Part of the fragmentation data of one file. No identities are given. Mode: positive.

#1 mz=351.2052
152.0650 13
153.0769 47
165.0713 100
178.0812 24
179.0903 52
181.0994 52
190.0771 9
191.1062 61
193.1036 63
205.1054 44
207.1130 74
209.1283 60
235.1270 28
285.1583 48
291.1649 28
300.1695 9
306.1772 2
307.1692 36
346.1727 4

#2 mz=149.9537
61.0080 15
66.0197 4
68.9831 5
70.0131 12
79.0187 3
82.0148 12
84.9604 100
108.9630 7
109.9794 3
110.0093 63
124.9401 3
125.9867 32
138.9741 8
140.9174 18

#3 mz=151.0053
61.0080 15
66.0197 4
68.9831 5
70.0131 12
79.0187 3
84.9604 100
108.9630 7
109.9794 3
110.0093 63
124.9401 3
125.9867 32
138.9741 8
140.9174 18
146.0583 8

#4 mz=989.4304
121.0653 23
221.0963 13
223.1118 16
235.1124 15
239.1066 12
253.1225 21
259.1122 13
273.1280 22
277.1229 18
291.1385 33
301.1231 14
319.1338 37
337.1440 40
339.1407 15
357.1504 20
379.1552 12
397.1663 16
455.2077 21
475.2134 29
495.2199 100
517.2020 74
989.4316 15

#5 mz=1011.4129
121.0653 27
221.0963 13
223.1118 16
235.1124 15
253.1225 21
259.1122 13
263.1060 16
273.1280 22
277.1229 18
291.1385 33
301.1231 14
319.1338 37
337.1440 40
339.1407 15
357.1504 20
397.1663 16
455.2077 21
475.2134 29
495.2199 100
517.2020 74
989.4316 15
1011.4136 15

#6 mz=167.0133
61.0080 15
66.0197 4
68.9831 5
70.0131 12
79.0187 3
82.0148 12
84.9604 100
108.9630 7
109.9794 3
110.0093 63
124.9401 3
125.9867 32
138.9741 8
140.9174 18
154.9515 5
158.9285 2

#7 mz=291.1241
81.0707 43
91.0549 50
93.0704 53
95.0861 72
105.0703 73
107.0863 72
109.1015 61
119.0860 88
121.0650 53
121.1016 62
131.0852 53
133.1019 67
135.1175 44
143.0857 77
145.1013 70
147.1172 56
157.1011 61
159.1173 60
169.0998 48
171.1166 53
173.1320 52
244.1340 100

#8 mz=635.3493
83.0503 51
88.0773 9
242.2482 33
244.1335 74
290.2697 100
350.2134 42
369.1956 20
391.2067 13
403.2076 18
409.2251 11
411.2257 14
471.2558 24
473.2533 15
483.2578 12
553.2783 7
591.3346 22
621.3807 15

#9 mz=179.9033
61.0080 15
66.0197 3
68.9831 4
70.0131 12
79.0187 3
82.0148 12
84.9604 100
109.9794 3
110.0093 63
124.9401 3
125.9867 32
138.9741 8
140.9174 18
154.9515 5
158.9285 2
170.9287 11

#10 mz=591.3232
149.0974 100
217.1210 33
244.1328 52
271.1678 85
373.2010 25
429.2238 15
445.2291 11
469.2568 17
479.2507 11
485.2635 15
499.2628 19
509.2623 10
511.2712 15

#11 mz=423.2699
175.1127 100
249.1840 55
271.1678 73
345.1933 13
411.2220 14

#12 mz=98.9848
83.0500 10
91.0552 100
97.0664 41
